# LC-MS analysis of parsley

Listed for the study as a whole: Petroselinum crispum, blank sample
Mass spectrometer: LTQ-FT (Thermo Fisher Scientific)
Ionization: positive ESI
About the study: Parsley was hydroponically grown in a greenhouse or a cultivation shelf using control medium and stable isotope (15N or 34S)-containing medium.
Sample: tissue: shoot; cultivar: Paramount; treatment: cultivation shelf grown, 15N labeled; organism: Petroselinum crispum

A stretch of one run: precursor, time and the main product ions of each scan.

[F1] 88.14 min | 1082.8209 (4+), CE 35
Mass: 851.9918, 913.4606, 916.5868, 917.6643, 1246.9917, 1247.8636, 1271.1855, 1271.8359, 1304.4288, 1305.3160
Abundance: 412, 172, 299, 999, 999, 774, 177, 242, 945, 496

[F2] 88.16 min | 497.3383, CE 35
Mass: 185.0794, 478.7501, 479.4285
Abundance: 360, 53, 999

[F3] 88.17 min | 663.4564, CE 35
Mass: 495.3743, 551.3922, 607.3337
Abundance: 51, 461, 999

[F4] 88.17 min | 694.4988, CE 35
Mass: 607.3911, 663.4667
Abundance: 68, 999

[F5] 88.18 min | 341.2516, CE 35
Mass: 120.9958, 135.0696, 149.1195, 247.2348, 299.2552, 305.3548, 323.3640
Abundance: 40, 37, 33, 76, 37, 36, 999

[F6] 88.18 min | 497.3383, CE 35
Mass: 185.0234, 186.1037, 479.4247, 480.5093
Abundance: 562, 65, 999, 859

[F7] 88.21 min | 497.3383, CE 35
Mass: 184.9654, 479.3693
Abundance: 300, 999

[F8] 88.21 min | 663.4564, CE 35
Mass: 495.3669, 551.3423, 607.3658
Abundance: 53, 501, 999

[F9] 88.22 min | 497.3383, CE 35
Mass: 184.9453, 186.0424, 479.4095, 480.4836
Abundance: 524, 56, 860, 999

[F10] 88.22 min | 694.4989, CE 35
Mass: 607.3556, 663.4034
Abundance: 61, 999

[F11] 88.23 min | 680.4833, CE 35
Mass: 301.0886, 364.9723, 384.3391, 395.3512, 515.3214, 516.2211, 549.4734, 613.5025, 661.5701, 662.7834
Abundance: 531, 632, 364, 706, 653, 388, 485, 633, 999, 533

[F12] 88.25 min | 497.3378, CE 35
Mass: 184.9747, 186.0669, 479.3907, 480.3909
Abundance: 508, 62, 999, 814

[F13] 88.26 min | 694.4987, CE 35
Mass: 607.4091, 663.3823
Abundance: 58, 999

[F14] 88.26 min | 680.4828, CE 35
Mass: 229.1282, 286.1790, 301.0609, 348.2031, 507.7528, 549.2728, 589.3942, 660.6329, 662.4813, 663.3346
Abundance: 190, 397, 329, 191, 177, 325, 222, 191, 999, 873

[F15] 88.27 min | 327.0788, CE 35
Mass: 153.1058, 214.9975, 227.0721, 228.1037, 229.1282, 233.0379, 249.2822, 251.1266, 291.1995, 309.1978
Abundance: 100, 363, 90, 112, 150, 399, 72, 109, 86, 999

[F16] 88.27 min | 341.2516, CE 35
Mass: 120.9582, 135.0963, 247.1672, 299.3543, 305.2754, 323.3006
Abundance: 40, 49, 75, 39, 39, 999

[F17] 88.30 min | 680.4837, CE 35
Mass: 283.3470, 300.9137, 435.9590, 609.6443, 636.6231, 648.6684, 650.0497, 661.3406, 662.3525, 663.2108
Abundance: 176, 297, 209, 176, 243, 439, 352, 231, 999, 251

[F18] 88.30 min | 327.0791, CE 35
Mass: 152.9754, 213.1252, 214.9790, 227.1046, 228.1136, 229.0912, 233.0135, 251.0403, 291.2473, 309.2093
Abundance: 99, 61, 462, 92, 151, 182, 451, 121, 95, 999

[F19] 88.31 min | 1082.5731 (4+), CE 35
Mass: 414.7489, 415.4782, 916.3032, 917.2482, 1064.1851, 1246.6560, 1247.5541, 1304.2128, 1333.8060, 1377.4607
Abundance: 330, 190, 320, 999, 200, 762, 788, 772, 189, 220

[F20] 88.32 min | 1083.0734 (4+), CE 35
Mass: 851.4679, 852.2789, 916.8896, 917.7186, 1247.5215, 1248.3030, 1271.4075, 1304.4153, 1305.0725, 1334.0497
Abundance: 227, 177, 423, 942, 999, 179, 208, 311, 931, 235

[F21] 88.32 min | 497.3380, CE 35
Mass: 185.0863, 186.1054, 187.0988, 480.4268, 481.4258
Abundance: 424, 117, 53, 999, 972

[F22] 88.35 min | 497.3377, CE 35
Mass: 185.0543, 186.0589, 187.0857, 479.8038, 480.4570, 481.5195
Abundance: 340, 118, 31, 79, 999, 446

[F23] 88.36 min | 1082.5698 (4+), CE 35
Mass: 851.4786, 916.3716, 916.9990, 917.6327, 1246.2589, 1246.9685, 1247.7976, 1271.3788, 1303.8481, 1304.5775
Abundance: 250, 265, 427, 209, 180, 367, 235, 202, 592, 999

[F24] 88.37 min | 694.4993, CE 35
Mass: 607.4412, 608.4682, 663.4186, 664.4894
Abundance: 57, 73, 957, 999

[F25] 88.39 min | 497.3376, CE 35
Mass: 185.0846, 186.0129, 187.0532, 480.4129, 481.4164
Abundance: 340, 84, 30, 999, 397

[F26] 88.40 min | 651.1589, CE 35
Mass: 271.0628, 433.1761, 475.2378, 519.1349, 565.1020, 633.3935
Abundance: 999, 51, 31, 590, 56, 31

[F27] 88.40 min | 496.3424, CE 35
Mass: 184.1080, 384.2133, 439.2939, 440.3868, 452.9831, 478.3960
Abundance: 98, 137, 278, 999, 59, 253

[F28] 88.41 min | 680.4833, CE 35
Mass: 278.7827, 286.2389, 301.1702, 549.1384, 558.1290, 561.7294, 595.3372, 613.7211, 653.3967, 663.1544
Abundance: 41, 74, 999, 423, 48, 31, 61, 67, 36, 300

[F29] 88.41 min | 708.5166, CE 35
Mass: 607.3870, 663.3797, 691.3564
Abundance: 165, 999, 50

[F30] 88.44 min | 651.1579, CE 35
Mass: 271.0958, 433.3163, 519.1624, 565.1666
Abundance: 999, 32, 806, 42

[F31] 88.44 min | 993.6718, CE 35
Mass: 479.4504, 497.4053, 511.4685, 601.4204
Abundance: 412, 999, 83, 57

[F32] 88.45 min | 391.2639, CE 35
Mass: 148.9173, 183.0384, 211.1652, 233.2109, 263.2518, 279.2391, 293.1979, 335.3218, 341.2657, 373.3173
Abundance: 205, 119, 153, 108, 119, 168, 166, 166, 165, 999

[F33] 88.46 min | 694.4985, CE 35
Mass: 607.3908, 608.3388, 663.4103, 664.4792
Abundance: 59, 34, 999, 788

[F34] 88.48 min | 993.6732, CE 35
Mass: 479.4569, 496.8346, 497.4830, 511.5242, 601.2952, 933.6260
Abundance: 436, 87, 999, 70, 93, 50

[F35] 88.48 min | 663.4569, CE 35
Mass: 413.3333, 491.4080, 492.4110, 495.3737, 496.3894, 551.3474, 552.4000, 607.3753, 608.4043
Abundance: 40, 96, 78, 37, 41, 412, 291, 999, 787

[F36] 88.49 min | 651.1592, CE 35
Mass: 271.1004, 433.1196, 519.2191, 565.1411
Abundance: 999, 56, 676, 68

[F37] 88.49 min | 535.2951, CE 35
Mass: 225.0135, 287.2863, 471.7325, 475.2938, 477.4697, 479.5032, 489.0674, 503.7985, 505.6866, 516.5126
Abundance: 73, 61, 41, 999, 67, 80, 102, 54, 70, 78

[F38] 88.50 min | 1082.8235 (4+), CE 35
Mass: 916.8186, 917.7073, 1035.0786, 1238.8802, 1246.8181, 1247.6306, 1248.4822, 1270.8887, 1304.6676, 1333.8496
Abundance: 999, 672, 156, 116, 536, 790, 142, 166, 783, 368

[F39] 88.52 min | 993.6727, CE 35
Mass: 479.4104, 497.4093, 511.5090, 601.4482
Abundance: 367, 999, 49, 73

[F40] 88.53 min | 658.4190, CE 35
Mass: 229.1052, 288.2403, 443.7068, 461.3349, 577.0464, 599.6380, 605.4841, 623.3918, 639.6631, 640.4246
Abundance: 61, 56, 116, 999, 51, 81, 939, 174, 161, 241

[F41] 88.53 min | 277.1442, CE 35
Mass: 82.9609, 149.0317, 171.0795, 181.0989, 195.0826, 217.1192, 221.1200, 235.1669, 249.2162, 259.1745
Abundance: 999, 60, 60, 80, 200, 88, 53, 517, 130, 331

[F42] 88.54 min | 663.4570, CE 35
Mass: 413.3430, 491.3664, 492.4651, 495.3978, 551.3347, 552.3306, 607.3770, 608.3691
Abundance: 37, 110, 160, 51, 356, 443, 790, 999

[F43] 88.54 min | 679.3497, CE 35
Mass: 210.9478, 440.4252, 496.0680, 507.3803, 580.8272, 616.6642, 633.1234, 646.5450, 660.5291, 661.8220
Abundance: 287, 190, 170, 999, 229, 160, 217, 200, 688, 379

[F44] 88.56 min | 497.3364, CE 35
Mass: 184.9589, 479.3893
Abundance: 346, 999

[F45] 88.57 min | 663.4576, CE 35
Mass: 413.3826, 491.3760, 495.4210, 551.3433, 607.3516
Abundance: 44, 227, 46, 436, 999

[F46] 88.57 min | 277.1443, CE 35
Mass: 82.9420, 148.9541, 195.1473, 203.1959, 219.1333, 231.1551, 235.2178, 236.0972, 247.7320, 259.2146
Abundance: 999, 70, 212, 42, 66, 45, 504, 47, 59, 243

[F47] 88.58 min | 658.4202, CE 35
Mass: 369.3768, 461.4219, 479.4211, 587.3515, 599.5634, 604.8610, 605.5046, 623.2638, 639.9000, 640.6335
Abundance: 46, 999, 120, 64, 73, 69, 584, 118, 61, 78

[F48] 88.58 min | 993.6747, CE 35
Mass: 479.4627, 480.4886, 497.3593, 498.3621, 511.4550, 601.3660
Abundance: 340, 55, 999, 184, 74, 98

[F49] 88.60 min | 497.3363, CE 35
Mass: 184.9698, 479.3961
Abundance: 335, 999

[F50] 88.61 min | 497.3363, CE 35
Mass: 184.9872, 479.4170, 480.4574
Abundance: 342, 999, 209

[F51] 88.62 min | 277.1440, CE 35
Mass: 82.8934, 175.1417, 195.0833, 217.0100, 231.1659, 233.1394, 235.1847, 241.2260, 249.0946, 259.1843
Abundance: 999, 47, 287, 39, 62, 47, 288, 44, 57, 145

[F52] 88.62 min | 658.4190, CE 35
Mass: 443.4178, 461.4566, 479.4371, 587.3962, 605.4924, 622.7230, 623.4291, 639.5519, 640.1828, 640.9207
Abundance: 109, 999, 203, 32, 704, 85, 215, 98, 35, 46

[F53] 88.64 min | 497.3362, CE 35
Mass: 184.9764, 479.4034
Abundance: 318, 999

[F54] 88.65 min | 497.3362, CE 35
Mass: 185.0788, 479.4311, 480.4381
Abundance: 319, 999, 129

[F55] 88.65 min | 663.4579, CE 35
Mass: 413.3219, 491.3813, 495.3539, 551.4332, 607.4201
Abundance: 67, 288, 46, 470, 999

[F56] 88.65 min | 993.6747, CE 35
Mass: 479.4459, 480.5297, 497.3973, 498.4372, 511.4280, 601.3306
Abundance: 355, 75, 999, 197, 78, 100

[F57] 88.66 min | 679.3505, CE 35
Mass: 292.3364, 328.0159, 476.3936, 499.8331, 507.3300, 516.5175, 545.4826, 622.8791, 628.0648, 633.4390
Abundance: 130, 117, 208, 172, 999, 141, 162, 182, 156, 168

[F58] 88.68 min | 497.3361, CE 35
Mass: 185.0453, 479.4484, 480.4664
Abundance: 326, 999, 89

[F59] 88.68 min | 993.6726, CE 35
Mass: 479.4075, 480.4843, 497.4128, 498.3729, 511.4428, 601.3163
Abundance: 327, 45, 999, 154, 67, 97

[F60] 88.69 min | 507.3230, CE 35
Mass: 365.4459, 445.0912, 476.0154, 489.2691
Abundance: 798, 37, 31, 999

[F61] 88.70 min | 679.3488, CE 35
Mass: 393.9269, 447.1623, 462.3571, 507.4064, 542.7067, 567.5647, 578.5423, 589.9317, 624.6458, 661.2088
Abundance: 190, 123, 101, 789, 100, 95, 101, 77, 83, 999

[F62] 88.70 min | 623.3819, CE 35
Mass: 307.1768, 309.3488, 355.2749, 359.4456, 371.2024, 479.4543, 537.4584, 587.4169, 604.7870, 605.5187
Abundance: 46, 59, 54, 63, 59, 98, 49, 223, 129, 999

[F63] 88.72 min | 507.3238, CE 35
Mass: 365.3857, 489.3352
Abundance: 573, 999

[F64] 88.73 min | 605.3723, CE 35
Mass: 229.0937, 323.2361, 341.3028, 359.2462, 397.3881, 415.3969, 433.3719, 531.2014, 569.4788, 587.4901
Abundance: 224, 168, 389, 256, 105, 184, 343, 120, 467, 999

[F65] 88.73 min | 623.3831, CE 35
Mass: 227.1590, 307.2149, 335.3362, 371.3603, 461.4023, 537.3634, 569.3163, 580.8449, 605.3397, 605.9461
Abundance: 90, 45, 44, 114, 66, 75, 51, 39, 999, 54

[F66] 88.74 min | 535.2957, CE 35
Mass: 474.7864, 475.3997, 488.9946, 499.3250, 517.3710, 526.3403
Abundance: 154, 999, 41, 85, 284, 55

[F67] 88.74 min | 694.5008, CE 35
Mass: 607.4243, 663.4403
Abundance: 57, 999

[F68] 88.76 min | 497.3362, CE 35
Mass: 185.0252, 185.9976, 480.4063, 481.4220
Abundance: 314, 103, 999, 355

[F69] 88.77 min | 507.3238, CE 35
Mass: 291.2589, 365.4374, 445.0957, 475.2808, 476.3372, 488.7166, 489.3665
Abundance: 59, 886, 72, 31, 54, 79, 999

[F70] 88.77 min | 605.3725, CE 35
Mass: 229.2029, 323.2806, 341.3738, 359.2952, 415.3491, 433.3542, 531.3704, 551.4381, 569.5284, 587.4488
Abundance: 149, 195, 391, 348, 187, 309, 138, 91, 404, 999

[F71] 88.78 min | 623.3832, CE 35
Mass: 227.2782, 233.1479, 285.2468, 309.2281, 461.4286, 479.5611, 531.3737, 569.5805, 587.3990, 605.4731
Abundance: 61, 61, 47, 86, 83, 131, 60, 46, 104, 999

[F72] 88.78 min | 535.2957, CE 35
Mass: 378.8957, 429.1023, 475.2543, 475.8665, 507.5320, 516.4708, 517.5173
Abundance: 32, 32, 999, 33, 47, 87, 220

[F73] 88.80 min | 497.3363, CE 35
Mass: 185.0743, 185.9977, 480.3774, 481.3951
Abundance: 367, 115, 999, 434

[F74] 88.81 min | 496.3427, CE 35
Mass: 183.9939, 384.2244, 439.3216, 440.4045, 478.5205
Abundance: 86, 111, 390, 999, 380

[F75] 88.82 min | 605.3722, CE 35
Mass: 229.2013, 305.0251, 323.2794, 341.2485, 359.3847, 415.3569, 433.3424, 531.2497, 569.5064, 587.5164
Abundance: 303, 111, 147, 266, 168, 150, 445, 118, 432, 999

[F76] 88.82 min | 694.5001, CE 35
Mass: 607.3798, 663.4019
Abundance: 54, 999

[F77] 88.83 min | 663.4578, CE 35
Mass: 413.3300, 491.3594, 492.4492, 495.2655, 551.2877, 552.3364, 607.3553, 608.4750, 646.6651, 647.3735
Abundance: 68, 353, 120, 41, 338, 232, 999, 564, 31, 41

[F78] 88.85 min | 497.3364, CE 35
Mass: 185.0132, 186.0805, 480.3919, 481.4206
Abundance: 289, 87, 999, 175

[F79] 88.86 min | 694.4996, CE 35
Mass: 607.4563, 662.9094, 663.5134
Abundance: 69, 80, 999

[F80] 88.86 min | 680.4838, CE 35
Mass: 265.0671, 301.3649, 461.4341, 508.2757, 574.4022, 594.3055, 644.7063, 651.1970, 662.1862, 663.4413
Abundance: 162, 203, 162, 332, 408, 315, 213, 232, 999, 244

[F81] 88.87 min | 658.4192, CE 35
Mass: 229.1077, 374.1997, 462.2457, 517.3824, 595.6449, 606.4310, 623.4245, 624.4802, 640.5098, 641.4929
Abundance: 82, 43, 999, 106, 61, 500, 95, 45, 184, 539

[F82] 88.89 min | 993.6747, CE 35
Mass: 479.4131, 496.8531, 497.5339, 511.5198, 601.3550
Abundance: 363, 148, 999, 49, 84

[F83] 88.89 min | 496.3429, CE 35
Mass: 186.2387, 321.1178, 383.4424, 384.2336, 439.3128, 440.3209, 478.5100
Abundance: 35, 33, 76, 146, 598, 999, 148

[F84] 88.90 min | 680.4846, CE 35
Mass: 463.6569, 490.2142, 539.2846, 597.2592, 605.4911, 636.3289, 644.3604, 650.2416, 662.3195, 663.0334
Abundance: 769, 535, 925, 848, 498, 781, 883, 498, 999, 575

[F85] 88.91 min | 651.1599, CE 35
Mass: 271.1525, 519.2444, 565.0706, 632.7628
Abundance: 999, 645, 57, 32

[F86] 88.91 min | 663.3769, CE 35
Mass: 413.3510, 491.4399, 495.4272, 551.4182, 607.3733
Abundance: 48, 247, 53, 444, 999

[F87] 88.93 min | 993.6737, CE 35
Mass: 479.3922, 496.3431, 497.3997, 511.4047, 601.4640
Abundance: 380, 63, 999, 40, 102

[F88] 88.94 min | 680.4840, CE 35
Mass: 311.1140, 343.1117, 518.5601, 533.2075, 549.0178, 586.9679, 590.2608, 657.2552, 661.8049, 663.4636
Abundance: 187, 187, 252, 186, 285, 243, 362, 267, 231, 999

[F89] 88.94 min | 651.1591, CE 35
Mass: 271.0539, 433.1237, 519.1481, 565.1015
Abundance: 999, 40, 580, 78

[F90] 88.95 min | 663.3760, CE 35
Mass: 413.3683, 491.4359, 495.3984, 551.3096, 607.3358
Abundance: 42, 240, 50, 492, 999

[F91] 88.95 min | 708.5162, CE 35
Mass: 607.3875, 663.4593
Abundance: 162, 999

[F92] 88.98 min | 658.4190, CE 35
Mass: 307.3736, 461.4406, 479.3386, 539.6644, 582.8230, 605.4313, 623.3913, 639.2467, 640.5264, 641.5846
Abundance: 148, 999, 124, 30, 31, 740, 280, 86, 132, 45

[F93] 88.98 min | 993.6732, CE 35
Mass: 479.4617, 496.8189, 497.5290, 511.5841, 601.4496
Abundance: 427, 134, 999, 99, 120

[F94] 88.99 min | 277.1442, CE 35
Mass: 82.9463, 135.0911, 149.1504, 161.1687, 217.1327, 221.0846, 235.1646, 241.1868, 249.2761, 259.2259
Abundance: 999, 149, 203, 90, 94, 197, 897, 179, 160, 759

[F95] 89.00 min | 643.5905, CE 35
Mass: 279.1637, 359.9092, 377.4014, 395.4609, 442.9843, 444.9567, 535.0092, 563.9162, 607.6356, 625.4007
Abundance: 99, 81, 81, 204, 122, 175, 134, 187, 150, 999

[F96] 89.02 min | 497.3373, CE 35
Mass: 185.0399, 479.3923
Abundance: 324, 999

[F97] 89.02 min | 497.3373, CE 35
Mass: 185.0213, 479.4239, 480.4214
Abundance: 319, 999, 99

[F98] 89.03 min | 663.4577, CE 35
Mass: 491.4458, 495.3912, 551.3305, 607.3795
Abundance: 94, 47, 479, 999

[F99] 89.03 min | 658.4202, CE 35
Mass: 307.2161, 344.0776, 391.3186, 461.5007, 591.6618, 605.4633, 623.1254, 639.1634, 640.4108, 641.4216
Abundance: 82, 65, 66, 999, 71, 698, 77, 124, 136, 100

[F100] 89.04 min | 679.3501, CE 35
Mass: 277.0440, 309.8306, 478.2910, 529.1293, 549.0512, 593.4763, 623.5634, 642.4227, 651.4332, 661.2692
Abundance: 257, 273, 344, 229, 185, 229, 231, 215, 287, 999

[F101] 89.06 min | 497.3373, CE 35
Mass: 185.0659, 479.3872
Abundance: 335, 999

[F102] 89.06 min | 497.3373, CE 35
Mass: 184.9977, 479.4455, 480.4109
Abundance: 357, 999, 190

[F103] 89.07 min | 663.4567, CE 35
Mass: 491.4478, 495.3995, 551.4069, 607.3696
Abundance: 77, 57, 469, 999

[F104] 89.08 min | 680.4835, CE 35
Mass: 286.1796, 301.1214, 418.3682, 497.2803, 549.2693, 595.0726, 635.5711, 637.0713, 663.5652, 664.3007
Abundance: 98, 999, 41, 57, 526, 49, 41, 57, 258, 62

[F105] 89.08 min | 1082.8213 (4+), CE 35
Mass: 515.3945, 917.1179, 918.1150, 1189.2717, 1223.1588, 1246.9836, 1247.9502, 1271.3914, 1304.6848, 1334.3317
Abundance: 175, 420, 382, 123, 124, 834, 330, 218, 999, 121

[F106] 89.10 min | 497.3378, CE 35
Mass: 184.9837, 479.3888
Abundance: 346, 999

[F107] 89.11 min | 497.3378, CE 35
Mass: 185.0174, 479.4041, 480.5049
Abundance: 352, 999, 222

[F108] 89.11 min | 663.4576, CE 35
Mass: 491.3406, 495.3616, 551.2911, 607.3298
Abundance: 35, 43, 411, 999

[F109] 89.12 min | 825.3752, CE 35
Mass: 271.1084, 313.3165, 403.2628, 675.5283, 693.2850
Abundance: 999, 31, 37, 46, 725

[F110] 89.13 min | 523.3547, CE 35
Mass: 185.0752, 504.7960, 505.5107
Abundance: 999, 52, 776

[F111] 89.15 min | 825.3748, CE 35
Mass: 271.0544, 675.4301, 693.3838
Abundance: 999, 62, 661

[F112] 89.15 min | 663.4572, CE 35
Mass: 495.3688, 551.3194, 552.4178, 607.3932, 608.4635, 647.3522
Abundance: 35, 361, 257, 999, 634, 30

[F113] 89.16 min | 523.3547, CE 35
Mass: 185.0604, 504.8008, 505.4150
Abundance: 999, 54, 618

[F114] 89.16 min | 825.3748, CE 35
Mass: 271.1051, 272.0913, 675.4659, 693.2559, 694.2719
Abundance: 999, 96, 37, 649, 197

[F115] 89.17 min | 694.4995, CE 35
Mass: 607.2631, 608.4717, 663.3655, 664.4217
Abundance: 62, 52, 999, 816

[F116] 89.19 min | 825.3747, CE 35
Mass: 271.0767, 675.2870, 693.2635
Abundance: 999, 44, 690

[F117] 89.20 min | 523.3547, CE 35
Mass: 184.9680, 505.4929
Abundance: 999, 726

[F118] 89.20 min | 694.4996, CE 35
Mass: 607.4075, 663.4577
Abundance: 67, 999
